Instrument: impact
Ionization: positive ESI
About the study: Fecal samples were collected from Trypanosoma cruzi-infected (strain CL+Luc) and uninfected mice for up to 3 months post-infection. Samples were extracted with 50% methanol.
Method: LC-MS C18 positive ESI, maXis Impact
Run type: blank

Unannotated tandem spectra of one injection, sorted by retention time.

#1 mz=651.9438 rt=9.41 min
m/z (Th) | Relative intensity [%]
:-: | :-:
157.124 | 10
460.302 | 8
467.315 | 16
496.832 | 8
525.350 | 15
648.443 | 11
649.192 | 10
649.432 | 13
650.427 | 10
651.944 | 100

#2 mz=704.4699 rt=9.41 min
m/z (Th) | Relative intensity [%]
:-: | :-:
87.050 | 5
115.082 | 4
117.097 | 8
157.128 | 15
417.270 | 4
583.391 | 4
681.466 | 5
681.965 | 5
702.737 | 4
704.470 | 100

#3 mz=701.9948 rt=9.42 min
m/z (Th) | Relative intensity [%]
:-: | :-:
157.128 | 27
175.140 | 10
698.451 | 34
698.957 | 36
699.227 | 25
699.472 | 70
699.726 | 98
699.977 | 100
700.227 | 50
700.479 | 34

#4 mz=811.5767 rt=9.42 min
m/z (Th) | Relative intensity [%]
:-: | :-:
87.051 | 100
99.086 | 42
117.096 | 46
175.137 | 47
438.294 | 39
453.297 | 35
467.313 | 43
496.331 | 38
547.374 | 35
795.545 | 35

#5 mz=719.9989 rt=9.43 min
m/z (Th) | Relative intensity [%]
:-: | :-:
99.088 | 13
117.099 | 16
157.128 | 22
175.136 | 22
380.243 | 13
438.294 | 13
489.320 | 13
717.249 | 14
717.494 | 15
719.997 | 100

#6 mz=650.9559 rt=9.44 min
m/z (Th) | Relative intensity [%]
:-: | :-:
380.252 | 45
447.295 | 56
467.313 | 47
467.810 | 46
555.367 | 54
584.394 | 48
647.430 | 85
648.426 | 91
649.110 | 51
649.413 | 100

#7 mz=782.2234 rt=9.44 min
m/z (Th) | Relative intensity [%]
:-: | :-:
87.050 | 52
117.098 | 91
438.292 | 86
467.307 | 61
496.333 | 55
621.422 | 63
737.504 | 53
778.872 | 76
779.204 | 100
779.534 | 74

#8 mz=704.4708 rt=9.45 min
m/z (Th) | Relative intensity [%]
:-: | :-:
99.086 | 14
117.097 | 7
133.091 | 6
157.130 | 14
175.138 | 8
226.954 | 11
233.182 | 7
681.465 | 14
702.730 | 7
704.469 | 100

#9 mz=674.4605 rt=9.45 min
m/z (Th) | Relative intensity [%]
:-: | :-:
186.129 | 12
409.267 | 14
438.295 | 10
447.296 | 11
467.311 | 13
525.356 | 18
554.377 | 13
583.394 | 11
612.415 | 13
674.458 | 100

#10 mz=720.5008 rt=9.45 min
m/z (Th) | Relative intensity [%]
:-: | :-:
115.081 | 48
117.098 | 65
157.126 | 49
175.137 | 58
373.244 | 39
438.288 | 60
717.240 | 46
717.497 | 50
717.744 | 40
720.494 | 100

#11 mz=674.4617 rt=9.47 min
m/z (Th) | Relative intensity [%]
:-: | :-:
117.098 | 18
157.127 | 13
389.256 | 16
409.270 | 17
438.291 | 22
467.314 | 22
496.332 | 20
525.858 | 16
670.952 | 15
674.457 | 100

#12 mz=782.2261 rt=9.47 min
m/z (Th) | Relative intensity [%]
:-: | :-:
117.097 | 69
175.136 | 63
409.272 | 77
438.294 | 84
467.312 | 95
496.333 | 100
505.337 | 64
525.355 | 73
737.504 | 64
779.539 | 84

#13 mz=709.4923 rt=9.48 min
m/z (Th) | Relative intensity [%]
:-: | :-:
117.097 | 100
175.138 | 48
177.116 | 45
409.275 | 43
438.293 | 57
467.310 | 65
475.307 | 43
706.486 | 47
707.244 | 43
707.478 | 79

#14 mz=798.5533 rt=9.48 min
m/z (Th) | Relative intensity [%]
:-: | :-:
117.097 | 8
409.269 | 6
438.293 | 6
460.303 | 8
467.311 | 8
489.322 | 9
489.827 | 6
576.392 | 6
795.538 | 6
798.554 | 100

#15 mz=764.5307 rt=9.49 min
m/z (Th) | Relative intensity [%]
:-: | :-:
117.097 | 8
313.202 | 8
409.269 | 11
438.293 | 11
447.293 | 8
467.313 | 11
496.331 | 10
563.380 | 8
679.459 | 9
764.530 | 100

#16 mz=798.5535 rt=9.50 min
m/z (Th) | Relative intensity [%]
:-: | :-:
117.097 | 7
380.249 | 6
409.270 | 7
431.282 | 6
438.293 | 7
460.305 | 9
467.309 | 8
489.324 | 6
496.334 | 8
798.552 | 100

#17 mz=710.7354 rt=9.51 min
m/z (Th) | Relative intensity [%]
:-: | :-:
117.097 | 13
175.137 | 15
409.269 | 10
438.293 | 12
496.331 | 12
505.338 | 9
511.339 | 9
576.397 | 9
591.399 | 9
710.731 | 100

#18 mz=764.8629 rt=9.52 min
m/z (Th) | Relative intensity [%]
:-: | :-:
117.097 | 11
380.250 | 13
409.272 | 16
438.291 | 20
447.299 | 15
467.315 | 15
496.330 | 14
505.336 | 14
525.354 | 12
764.864 | 100

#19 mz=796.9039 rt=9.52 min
m/z (Th) | Relative intensity [%]
:-: | :-:
117.096 | 100
175.136 | 66
431.286 | 81
438.293 | 73
460.306 | 70
467.312 | 78
489.327 | 81
496.336 | 88
525.352 | 67
547.365 | 62

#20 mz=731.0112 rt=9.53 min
m/z (Th) | Relative intensity [%]
:-: | :-:
117.097 | 35
157.126 | 80
175.139 | 43
710.982 | 35
711.231 | 35
727.474 | 97
727.987 | 97
728.254 | 84
728.491 | 100
728.996 | 41

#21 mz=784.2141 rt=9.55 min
m/z (Th) | Relative intensity [%]
:-: | :-:
117.097 | 11
409.270 | 13
438.291 | 19
447.294 | 9
467.313 | 19
496.335 | 12
496.834 | 9
525.350 | 14
554.374 | 11
784.211 | 100

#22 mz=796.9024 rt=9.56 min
m/z (Th) | Relative intensity [%]
:-: | :-:
117.097 | 100
175.138 | 91
233.179 | 69
460.304 | 67
467.311 | 86
489.323 | 68
496.337 | 69
665.449 | 69
737.502 | 70
781.526 | 67

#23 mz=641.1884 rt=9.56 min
m/z (Th) | Relative intensity [%]
:-: | :-:
117.094 | 8
359.228 | 7
446.289 | 8
467.312 | 9
504.325 | 12
555.365 | 8
637.437 | 11
637.686 | 18
637.779 | 8
641.187 | 100

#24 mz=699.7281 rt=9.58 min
m/z (Th) | Relative intensity [%]
:-: | :-:
226.957 | 11
389.252 | 9
467.311 | 10
518.341 | 11
540.360 | 9
583.403 | 9
621.416 | 10
679.466 | 10
696.468 | 9
699.725 | 100

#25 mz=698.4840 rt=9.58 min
m/z (Th) | Relative intensity [%]
:-: | :-:
87.050 | 70
99.086 | 57
186.130 | 60
496.332 | 54
591.396 | 49
680.461 | 50
694.972 | 79
695.477 | 100
695.731 | 71
696.474 | 56

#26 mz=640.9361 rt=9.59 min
m/z (Th) | Relative intensity [%]
:-: | :-:
87.051 | 8
380.252 | 8
438.295 | 8
533.854 | 10
562.368 | 7
562.883 | 8
637.441 | 23
637.683 | 17
637.941 | 25
640.931 | 100

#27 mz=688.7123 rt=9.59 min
m/z (Th) | Relative intensity [%]
:-: | :-:
117.098 | 11
351.229 | 10
438.296 | 10
453.294 | 10
525.351 | 9
621.416 | 9
685.213 | 20
685.468 | 22
685.714 | 18
688.719 | 100

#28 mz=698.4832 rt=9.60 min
m/z (Th) | Relative intensity [%]
:-: | :-:
117.098 | 60
233.181 | 50
388.247 | 34
467.320 | 39
489.819 | 32
563.367 | 33
695.233 | 81
695.481 | 100
695.729 | 33
696.226 | 57

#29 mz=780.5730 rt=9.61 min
m/z (Th) | Relative intensity [%]
:-: | :-:
409.269 | 86
438.292 | 96
447.296 | 73
467.311 | 98
467.813 | 55
496.332 | 100
525.356 | 60
583.395 | 56
621.423 | 57
737.506 | 59

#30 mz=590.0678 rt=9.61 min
m/z (Th) | Relative intensity [%]
:-: | :-:
90.983 | 7
158.970 | 10
175.138 | 8
216.926 | 12
320.871 | 6
587.432 | 9
587.549 | 94
588.385 | 23
588.551 | 30
590.069 | 100

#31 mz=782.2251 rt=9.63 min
m/z (Th) | Relative intensity [%]
:-: | :-:
117.097 | 66
175.138 | 66
409.270 | 80
438.290 | 96
447.297 | 68
467.311 | 100
496.332 | 76
525.354 | 83
554.377 | 59
679.461 | 63

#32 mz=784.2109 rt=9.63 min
m/z (Th) | Relative intensity [%]
:-: | :-:
409.271 | 12
438.292 | 12
447.295 | 10
467.313 | 11
467.812 | 9
496.334 | 17
525.352 | 17
583.394 | 9
737.504 | 11
784.210 | 100

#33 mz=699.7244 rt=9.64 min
m/z (Th) | Relative intensity [%]
:-: | :-:
117.096 | 10
397.256 | 9
402.262 | 10
438.301 | 9
447.294 | 9
475.313 | 10
504.325 | 9
547.364 | 10
612.412 | 9
699.723 | 100

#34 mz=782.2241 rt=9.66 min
m/z (Th) | Relative intensity [%]
:-: | :-:
117.097 | 69
175.138 | 72
380.249 | 72
409.270 | 87
438.291 | 93
447.294 | 72
467.311 | 93
496.335 | 100
554.376 | 72
563.379 | 70

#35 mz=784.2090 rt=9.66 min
m/z (Th) | Relative intensity [%]
:-: | :-:
117.096 | 10
409.270 | 10
438.290 | 17
447.294 | 11
467.312 | 17
467.813 | 9
496.334 | 14
525.354 | 15
563.378 | 9
784.211 | 100

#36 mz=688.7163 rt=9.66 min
m/z (Th) | Relative intensity [%]
:-: | :-:
175.138 | 9
373.246 | 9
389.255 | 8
402.261 | 10
438.289 | 9
467.312 | 9
685.216 | 11
685.453 | 8
686.445 | 12
688.720 | 100

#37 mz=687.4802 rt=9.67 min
m/z (Th) | Relative intensity [%]
:-: | :-:
117.097 | 67
409.273 | 54
438.287 | 56
447.292 | 60
496.329 | 54
684.455 | 55
684.717 | 100
684.965 | 99
685.216 | 92
685.458 | 61

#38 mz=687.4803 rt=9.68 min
m/z (Th) | Relative intensity [%]
:-: | :-:
115.081 | 56
117.098 | 53
402.259 | 54
409.266 | 44
460.804 | 45
475.309 | 43
684.466 | 56
684.727 | 58
684.958 | 100
685.211 | 79

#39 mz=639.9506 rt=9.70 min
m/z (Th) | Relative intensity [%]
:-: | :-:
87.049 | 33
117.097 | 24
460.305 | 32
554.870 | 26
562.366 | 23
563.379 | 26
636.942 | 74
637.188 | 100
637.435 | 56
637.681 | 51

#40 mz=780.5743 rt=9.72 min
m/z (Th) | Relative intensity [%]
:-: | :-:
117.097 | 73
380.248 | 59
409.271 | 63
438.292 | 86
447.295 | 86
467.313 | 100
467.814 | 67
496.333 | 93
525.351 | 75
554.373 | 67

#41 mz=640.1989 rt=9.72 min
m/z (Th) | Relative intensity [%]
:-: | :-:
409.272 | 21
424.277 | 22
446.789 | 22
467.310 | 27
496.334 | 28
636.932 | 35
637.187 | 67
637.431 | 100
637.692 | 30
637.934 | 48

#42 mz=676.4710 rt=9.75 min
m/z (Th) | Relative intensity [%]
:-: | :-:
117.098 | 30
438.286 | 33
525.353 | 32
554.383 | 28
673.462 | 99
673.711 | 92
673.963 | 100
674.212 | 71
674.462 | 58
674.712 | 35

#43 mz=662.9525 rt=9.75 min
m/z (Th) | Relative intensity [%]
:-: | :-:
409.271 | 13
438.294 | 13
447.294 | 13
460.304 | 13
467.312 | 13
547.372 | 13
554.372 | 13
583.392 | 13
661.447 | 14
662.951 | 100

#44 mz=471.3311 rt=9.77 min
m/z (Th) | Relative intensity [%]
:-: | :-:
175.047 | 7
184.897 | 5
469.396 | 6
471.333 | 100

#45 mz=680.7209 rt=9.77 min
m/z (Th) | Relative intensity [%]
:-: | :-:
117.098 | 12
438.293 | 15
677.409 | 25
677.461 | 63
677.711 | 100
677.962 | 69
678.215 | 41
678.412 | 19
678.462 | 27
680.718 | 39

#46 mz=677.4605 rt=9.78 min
m/z (Th) | Relative intensity [%]
:-: | :-:
175.138 | 13
467.311 | 16
496.334 | 14
525.349 | 16
673.968 | 30
674.203 | 20
674.466 | 17
674.708 | 14
675.449 | 18
677.459 | 100

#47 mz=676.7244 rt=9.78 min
m/z (Th) | Relative intensity [%]
:-: | :-:
117.098 | 32
409.274 | 23
467.309 | 30
496.330 | 26
554.375 | 25
673.463 | 60
673.714 | 90
673.964 | 100
674.210 | 54
674.465 | 25

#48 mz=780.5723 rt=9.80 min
m/z (Th) | Relative intensity [%]
:-: | :-:
117.096 | 73
175.138 | 55
380.250 | 65
409.271 | 78
438.291 | 84
467.311 | 74
496.333 | 100
525.356 | 74
554.373 | 54
737.508 | 53

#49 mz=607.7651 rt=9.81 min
m/z (Th) | Relative intensity [%]
:-: | :-:
117.098 | 30
158.970 | 23
175.136 | 28
313.199 | 25
389.253 | 33
604.409 | 82
604.660 | 24
605.172 | 29
605.415 | 100
605.887 | 26

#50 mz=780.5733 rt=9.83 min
m/z (Th) | Relative intensity [%]
:-: | :-:
117.097 | 55
409.270 | 73
438.294 | 97
447.295 | 67
467.315 | 100
467.815 | 58
496.332 | 89
525.356 | 75
554.370 | 65
737.504 | 62

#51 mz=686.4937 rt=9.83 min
m/z (Th) | Relative intensity [%]
:-: | :-:
175.141 | 100
409.271 | 99
438.793 | 62
447.296 | 90
467.309 | 65
489.324 | 63
496.334 | 88
554.376 | 58
583.398 | 62
684.968 | 58

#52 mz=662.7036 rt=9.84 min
m/z (Th) | Relative intensity [%]
:-: | :-:
117.099 | 14
409.273 | 18
496.830 | 15
497.332 | 14
518.352 | 15
525.354 | 15
547.360 | 13
554.369 | 14
583.395 | 16
662.703 | 100

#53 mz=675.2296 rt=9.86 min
m/z (Th) | Relative intensity [%]
:-: | :-:
175.136 | 28
409.268 | 36
438.291 | 34
467.314 | 30
496.333 | 28
525.352 | 36
554.376 | 29
583.397 | 41
673.458 | 99
673.707 | 100

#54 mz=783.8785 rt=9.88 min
m/z (Th) | Relative intensity [%]
:-: | :-:
117.096 | 7
409.269 | 8
438.292 | 12
467.312 | 14
467.813 | 7
496.330 | 7
525.354 | 12
554.378 | 7
737.501 | 8
783.876 | 100

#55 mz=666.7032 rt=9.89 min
m/z (Th) | Relative intensity [%]
:-: | :-:
87.050 | 17
117.097 | 10
226.956 | 14
496.326 | 10
554.373 | 10
662.950 | 17
663.201 | 29
663.450 | 46
663.702 | 15
666.703 | 100

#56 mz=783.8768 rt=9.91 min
m/z (Th) | Relative intensity [%]
:-: | :-:
117.097 | 8
409.271 | 8
438.292 | 12
447.297 | 8
467.313 | 12
496.334 | 9
525.353 | 10
554.376 | 8
737.506 | 8
783.875 | 100

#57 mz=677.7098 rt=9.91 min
m/z (Th) | Relative intensity [%]
:-: | :-:
409.267 | 10
447.296 | 7
467.312 | 12
496.332 | 10
525.354 | 11
554.377 | 14
563.375 | 8
583.400 | 8
675.450 | 11
677.711 | 100

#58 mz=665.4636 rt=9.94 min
m/z (Th) | Relative intensity [%]
:-: | :-:
226.956 | 13
431.289 | 10
438.292 | 12
525.357 | 10
662.453 | 68
662.705 | 100
662.957 | 91
663.206 | 45
663.459 | 34
663.714 | 15

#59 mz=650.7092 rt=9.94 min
m/z (Th) | Relative intensity [%]
:-: | :-:
186.131 | 35
409.273 | 59
438.291 | 74
447.298 | 45
467.314 | 53
525.356 | 67
554.371 | 51
629.106 | 47
647.437 | 100
648.448 | 76

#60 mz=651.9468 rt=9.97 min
m/z (Th) | Relative intensity [%]
:-: | :-:
409.275 | 26
438.295 | 17
447.297 | 18
467.313 | 16
496.336 | 16
525.860 | 17
583.395 | 27
648.435 | 20
649.422 | 22
651.952 | 100

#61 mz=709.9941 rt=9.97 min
m/z (Th) | Relative intensity [%]
:-: | :-:
117.098 | 19
175.138 | 25
438.294 | 27
496.335 | 18
525.350 | 25
526.357 | 21
554.375 | 28
666.953 | 18
707.471 | 36
709.984 | 100

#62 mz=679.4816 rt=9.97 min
m/z (Th) | Relative intensity [%]
:-: | :-:
409.272 | 7
438.294 | 6
496.331 | 5
496.835 | 5
525.356 | 6
554.376 | 5
583.395 | 6
677.461 | 69
677.713 | 100
677.963 | 75

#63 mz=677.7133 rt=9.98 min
m/z (Th) | Relative intensity [%]
:-: | :-:
117.096 | 10
438.291 | 10
447.300 | 8
467.315 | 8
496.338 | 10
525.352 | 11
554.376 | 8
583.399 | 10
641.432 | 8
677.709 | 100

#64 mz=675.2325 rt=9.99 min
m/z (Th) | Relative intensity [%]
:-: | :-:
380.250 | 57
389.257 | 68
409.271 | 54
438.292 | 80
467.310 | 100
496.334 | 60
525.347 | 67
554.381 | 75
673.463 | 70
673.711 | 87

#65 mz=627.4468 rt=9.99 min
m/z (Th) | Relative intensity [%]
:-: | :-:
90.985 | 62
117.096 | 50
158.971 | 44
175.138 | 60
216.929 | 63
218.924 | 49
226.958 | 100
313.203 | 54
438.290 | 49
447.294 | 74

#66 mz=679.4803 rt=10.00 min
m/z (Th) | Relative intensity [%]
:-: | :-:
438.295 | 8
447.294 | 6
467.311 | 6
525.354 | 7
554.372 | 6
583.393 | 9
677.212 | 11
677.460 | 88
677.712 | 100
677.962 | 81

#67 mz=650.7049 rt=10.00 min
m/z (Th) | Relative intensity [%]
:-: | :-:
380.249 | 45
525.354 | 50
554.374 | 48
554.877 | 53
621.417 | 45
628.770 | 41
647.434 | 100
647.774 | 62
648.103 | 62
648.435 | 78

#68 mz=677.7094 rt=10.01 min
m/z (Th) | Relative intensity [%]
:-: | :-:
117.097 | 11
380.249 | 9
409.269 | 11
438.296 | 8
447.296 | 11
467.314 | 10
489.321 | 8
554.376 | 8
675.450 | 11
677.712 | 100

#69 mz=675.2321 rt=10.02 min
m/z (Th) | Relative intensity [%]
:-: | :-:
117.097 | 68
389.255 | 55
431.280 | 56
438.290 | 54
467.812 | 47
468.311 | 65
496.331 | 100
554.373 | 83
583.395 | 68
673.706 | 77

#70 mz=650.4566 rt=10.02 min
m/z (Th) | Relative intensity [%]
:-: | :-:
447.292 | 22
467.315 | 38
525.352 | 32
554.378 | 23
583.391 | 28
647.437 | 82
647.761 | 27
648.105 | 77
648.443 | 100
648.775 | 22

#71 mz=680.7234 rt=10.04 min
m/z (Th) | Relative intensity [%]
:-: | :-:
409.272 | 6
666.701 | 7
677.460 | 50
677.711 | 100
677.963 | 65
678.212 | 32
678.413 | 9
678.460 | 28
678.712 | 10
680.718 | 28

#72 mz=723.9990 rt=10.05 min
m/z (Th) | Relative intensity [%]
:-: | :-:
216.927 | 52
467.311 | 40
496.334 | 61
710.471 | 37
720.992 | 89
721.239 | 100
721.491 | 74
721.750 | 46
721.991 | 56
723.999 | 51

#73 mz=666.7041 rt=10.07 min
m/z (Th) | Relative intensity [%]
:-: | :-:
87.052 | 8
158.969 | 9
226.956 | 13
467.318 | 7
496.330 | 9
497.326 | 7
525.351 | 8
663.207 | 15
663.459 | 18
666.704 | 100

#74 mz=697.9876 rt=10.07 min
m/z (Th) | Relative intensity [%]
:-: | :-:
175.138 | 72
226.953 | 77
438.289 | 59
525.352 | 63
677.966 | 85
678.214 | 69
678.459 | 75
694.974 | 89
695.231 | 100
695.478 | 85

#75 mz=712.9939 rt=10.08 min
m/z (Th) | Relative intensity [%]
:-: | :-:
699.478 | 17
709.494 | 19
709.744 | 48
709.990 | 66
710.236 | 83
710.483 | 100
710.735 | 55
710.987 | 36
711.224 | 15
711.484 | 20

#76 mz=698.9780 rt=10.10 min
m/z (Th) | Relative intensity [%]
:-: | :-:
87.050 | 75
117.097 | 51
226.958 | 100
409.268 | 53
438.289 | 57
446.291 | 59
467.313 | 62
554.375 | 63
680.472 | 72
695.984 | 55

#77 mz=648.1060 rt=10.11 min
m/z (Th) | Relative intensity [%]
:-: | :-:
117.096 | 11
438.292 | 10
467.315 | 11
525.350 | 12
583.401 | 12
644.690 | 27
644.947 | 13
645.201 | 10
646.428 | 11
648.107 | 100

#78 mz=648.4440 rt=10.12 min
m/z (Th) | Relative intensity [%]
:-: | :-:
117.098 | 12
175.139 | 11
496.338 | 12
554.375 | 10
612.415 | 9
644.942 | 10
645.197 | 12
646.434 | 13
646.927 | 9
648.444 | 100

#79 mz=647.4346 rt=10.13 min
m/z (Th) | Relative intensity [%]
:-: | :-:
117.096 | 12
409.271 | 15
409.776 | 12
467.319 | 11
496.330 | 16
644.433 | 27
644.692 | 29
644.936 | 15
645.194 | 11
647.429 | 100

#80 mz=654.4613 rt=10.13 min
m/z (Th) | Relative intensity [%]
:-: | :-:
158.971 | 10
226.956 | 11
409.264 | 6
525.352 | 9
651.450 | 92
651.698 | 100
651.947 | 76
652.200 | 40
652.453 | 27
652.699 | 13

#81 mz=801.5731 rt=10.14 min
m/z (Th) | Relative intensity [%]
:-: | :-:
226.955 | 75
467.312 | 94
496.333 | 100
496.836 | 68
525.353 | 76
554.376 | 67
563.377 | 74
679.464 | 72
737.500 | 78
795.540 | 86

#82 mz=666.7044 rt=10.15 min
m/z (Th) | Relative intensity [%]
:-: | :-:
158.971 | 8
226.956 | 14
409.270 | 10
496.333 | 13
554.378 | 7
555.375 | 6
583.393 | 7
663.205 | 11
663.453 | 12
666.705 | 100

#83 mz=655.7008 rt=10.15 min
m/z (Th) | Relative intensity [%]
:-: | :-:
117.096 | 8
158.972 | 10
389.254 | 8
447.300 | 8
583.395 | 8
651.946 | 11
652.198 | 42
652.460 | 23
652.703 | 16
655.699 | 100

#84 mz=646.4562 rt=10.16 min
m/z (Th) | Relative intensity [%]
:-: | :-:
117.098 | 35
216.926 | 24
409.273 | 32
447.296 | 27
467.310 | 40
525.858 | 26
583.392 | 29
644.442 | 52
644.692 | 100
644.943 | 99

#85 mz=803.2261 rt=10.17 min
m/z (Th) | Relative intensity [%]
:-: | :-:
389.254 | 8
409.270 | 9
438.295 | 10
447.298 | 7
467.311 | 14
496.335 | 12
525.357 | 10
554.372 | 9
795.550 | 9
803.226 | 100

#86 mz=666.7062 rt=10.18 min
m/z (Th) | Relative intensity [%]
:-: | :-:
175.139 | 5
226.958 | 5
410.260 | 5
438.289 | 6
496.331 | 5
525.355 | 7
583.402 | 5
663.204 | 8
663.448 | 10
666.704 | 100

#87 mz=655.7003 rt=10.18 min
m/z (Th) | Relative intensity [%]
:-: | :-:
158.970 | 11
226.956 | 14
467.315 | 7
525.352 | 9
533.346 | 7
651.950 | 7
652.203 | 34
652.447 | 18
652.704 | 7
655.697 | 100

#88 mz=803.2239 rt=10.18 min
m/z (Th) | Relative intensity [%]
:-: | :-:
409.268 | 10
438.290 | 14
467.314 | 12
467.818 | 8
496.331 | 13
525.356 | 9
554.373 | 10
679.463 | 10
795.546 | 11
803.224 | 100

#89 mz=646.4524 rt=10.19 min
m/z (Th) | Relative intensity [%]
:-: | :-:
117.097 | 35
313.201 | 25
389.252 | 28
409.271 | 38
438.296 | 36
525.356 | 43
612.419 | 38
644.437 | 81
644.692 | 100
644.942 | 68

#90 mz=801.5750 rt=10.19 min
m/z (Th) | Relative intensity [%]
:-: | :-:
117.097 | 80
175.138 | 67
438.292 | 71
447.300 | 60
467.315 | 85
496.335 | 100
525.354 | 57
679.459 | 66
737.507 | 58
795.546 | 59

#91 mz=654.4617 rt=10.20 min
m/z (Th) | Relative intensity [%]
:-: | :-:
117.098 | 10
158.969 | 9
226.956 | 11
496.331 | 11
651.443 | 88
651.698 | 95
651.948 | 100
652.202 | 61
652.444 | 29
652.703 | 14

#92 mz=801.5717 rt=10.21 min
m/z (Th) | Relative intensity [%]
:-: | :-:
157.127 | 65
175.139 | 72
380.249 | 77
438.294 | 98
447.294 | 82
467.311 | 90
496.332 | 100
525.352 | 96
621.415 | 81
737.500 | 75

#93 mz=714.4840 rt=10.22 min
m/z (Th) | Relative intensity [%]
:-: | :-:
117.096 | 25
447.292 | 20
467.309 | 15
482.319 | 17
679.455 | 16
711.248 | 16
711.489 | 18
711.818 | 23
712.154 | 18
714.485 | 100

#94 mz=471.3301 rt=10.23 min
m/z (Th) | Relative intensity [%]
:-: | :-:
469.385 | 18
471.334 | 100

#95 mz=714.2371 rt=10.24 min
m/z (Th) | Relative intensity [%]
:-: | :-:
117.098 | 18
388.243 | 9
409.269 | 9
482.314 | 11
671.442 | 10
710.738 | 14
711.477 | 10
711.820 | 14
712.157 | 12
714.235 | 100

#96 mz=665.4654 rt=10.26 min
m/z (Th) | Relative intensity [%]
:-: | :-:
87.050 | 34
158.969 | 32
226.956 | 49
438.289 | 24
555.364 | 31
662.456 | 90
662.705 | 98
662.955 | 100
663.211 | 34
663.453 | 66

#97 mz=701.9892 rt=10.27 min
m/z (Th) | Relative intensity [%]
:-: | :-:
226.955 | 32
525.354 | 13
698.454 | 33
698.973 | 62
699.230 | 73
699.479 | 100
699.730 | 51
699.979 | 59
700.225 | 12
700.483 | 15

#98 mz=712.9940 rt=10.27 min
m/z (Th) | Relative intensity [%]
:-: | :-:
117.096 | 41
175.140 | 24
226.957 | 30
496.330 | 35
692.478 | 28
709.483 | 53
709.739 | 68
709.989 | 100
710.246 | 93
710.494 | 74

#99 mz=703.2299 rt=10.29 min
m/z (Th) | Relative intensity [%]
:-: | :-:
226.954 | 14
467.311 | 11
496.335 | 10
525.856 | 7
699.479 | 19
699.726 | 21
699.982 | 32
700.482 | 11
701.472 | 7
703.229 | 100

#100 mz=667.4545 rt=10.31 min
m/z (Th) | Relative intensity [%]
:-: | :-:
87.050 | 13
117.097 | 15
186.130 | 8
226.956 | 19
409.271 | 8
438.286 | 8
467.314 | 12
525.357 | 12
651.441 | 9
667.454 | 100
